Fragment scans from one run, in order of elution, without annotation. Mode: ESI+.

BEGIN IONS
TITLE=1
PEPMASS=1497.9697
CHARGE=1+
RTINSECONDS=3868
898.5179 100
873.4937 96
899.4816 96
874.5201 94
897.5505 67
872.5198 43
900.5681 38
871.5483 29
624.5291 27
598.5358 26
875.6165 26
599.8207 26
600.6395 22
1480.2039 15
623.4866 15
901.6002 12
1479.0619 12
625.5400 11
924.6426 10
923.5580 10
848.5208 8
895.5846 8
870.5599 7
896.5110 7
947.5986 7
855.5854 6
1357.0792 6
880.8801 6
END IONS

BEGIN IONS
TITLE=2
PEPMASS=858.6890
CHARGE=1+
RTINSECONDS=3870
184.0497 100
673.5289 84
771.4963 56
760.7100 37
839.9115 32
651.6002 28
208.0773 17
624.5582 16
803.4752 16
614.2269 14
799.7627 13
757.6484 12
840.8027 11
480.0177 10
692.7750 9
781.5664 9
730.5826 8
800.7230 7
574.3242 7
660.0392 7
747.3916 6
675.4421 6
588.1456 6
798.7098 6
817.8486 5
590.2471 5
455.3996 5
383.3450 5
END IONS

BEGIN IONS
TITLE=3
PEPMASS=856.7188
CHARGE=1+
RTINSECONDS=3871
769.4529 100
839.1025 39
658.4222 35
840.3934 31
776.7845 31
533.3933 24
732.6818 22
488.5159 22
715.6069 22
727.6134 21
570.5129 20
496.4509 19
797.7144 19
184.0258 16
517.6851 13
759.6027 12
837.8381 12
393.6807 9
851.6639 9
END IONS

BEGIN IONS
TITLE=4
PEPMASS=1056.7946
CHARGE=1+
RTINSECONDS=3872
651.5233 100
649.4869 31
747.4669 4
END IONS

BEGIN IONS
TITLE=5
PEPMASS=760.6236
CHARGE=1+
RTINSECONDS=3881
392.2899 100
369.3432 26
184.0244 22
742.6511 16
364.2866 12
448.3692 5
392.8936 4
397.3845 4
END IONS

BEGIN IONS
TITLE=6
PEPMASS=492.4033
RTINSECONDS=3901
474.3826 100
448.5354 81
439.5263 55
437.1865 43
394.0961 41
243.1784 19
476.0246 19
167.9284 17
212.0175 15
END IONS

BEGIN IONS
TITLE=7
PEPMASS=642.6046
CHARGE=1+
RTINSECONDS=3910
264.2678 100
292.2990 58
155.0180 6
303.7191 5
237.7273 5
280.8664 4
280.0753 4
107.1356 4
209.0437 4
200.8810 4
290.7143 4
162.2100 4
205.0636 4
191.9797 4
431.9523 4
403.3700 4
280.0962 4
180.1850 4
END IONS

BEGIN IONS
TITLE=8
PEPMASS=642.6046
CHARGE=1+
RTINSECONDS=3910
341.3153 100
607.6233 91
264.2508 70
292.2694 38
625.6369 22
624.8395 19
579.5724 3
END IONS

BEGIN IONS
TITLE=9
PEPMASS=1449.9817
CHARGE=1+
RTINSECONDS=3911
1406.1565 100
576.4805 81
623.4782 74
876.8444 64
1389.2336 52
627.5835 49
1413.2118 46
874.5131 33
1352.2533 32
1433.5513 27
1376.2699 27
875.7538 24
463.2505 21
725.1516 20
888.7537 19
822.6166 19
1216.3802 17
602.4591 16
850.6985 15
573.4722 15
531.3759 14
600.6210 12
782.8994 11
796.7310 9
END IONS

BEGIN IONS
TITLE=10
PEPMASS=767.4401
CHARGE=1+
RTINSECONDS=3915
669.5026 100
393.2968 51
749.3081 21
723.7942 20
363.2645 20
153.1334 16
264.7734 14
184.0830 8
455.4387 8
376.4095 7
750.0405 6
515.0873 5
695.2919 5
626.6108 4
END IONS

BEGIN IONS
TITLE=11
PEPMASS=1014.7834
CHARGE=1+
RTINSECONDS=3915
630.5259 100
996.7788 34
607.5399 11
635.5453 10
550.5741 4
532.5999 3
END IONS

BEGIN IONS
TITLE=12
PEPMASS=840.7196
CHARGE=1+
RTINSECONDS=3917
822.7703 100
655.7052 41
781.5736 39
678.8689 24
633.5771 20
207.9199 20
752.9812 18
742.8901 14
179.1597 11
660.6906 11
553.4863 11
670.6909 11
699.7571 10
777.7572 10
659.8817 9
269.2877 9
586.5442 9
753.7854 9
488.4435 9
782.7133 8
780.5660 8
717.7012 8
297.3173 7
657.3602 7
763.6980 7
802.3684 7
558.7228 7
365.2606 7
END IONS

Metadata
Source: Mus musculus
Instrument: LTQ Orbitrap Velos
Method: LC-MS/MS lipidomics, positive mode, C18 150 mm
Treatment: West Nile virus E218A mutant
Extract: MPLEx chloroform/methanol, lipid phase
Strain: C57BL/6J
Material: brain cortex
Time: 4 days
Data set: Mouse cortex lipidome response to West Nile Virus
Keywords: omics, lipidomics, WNV
Accession: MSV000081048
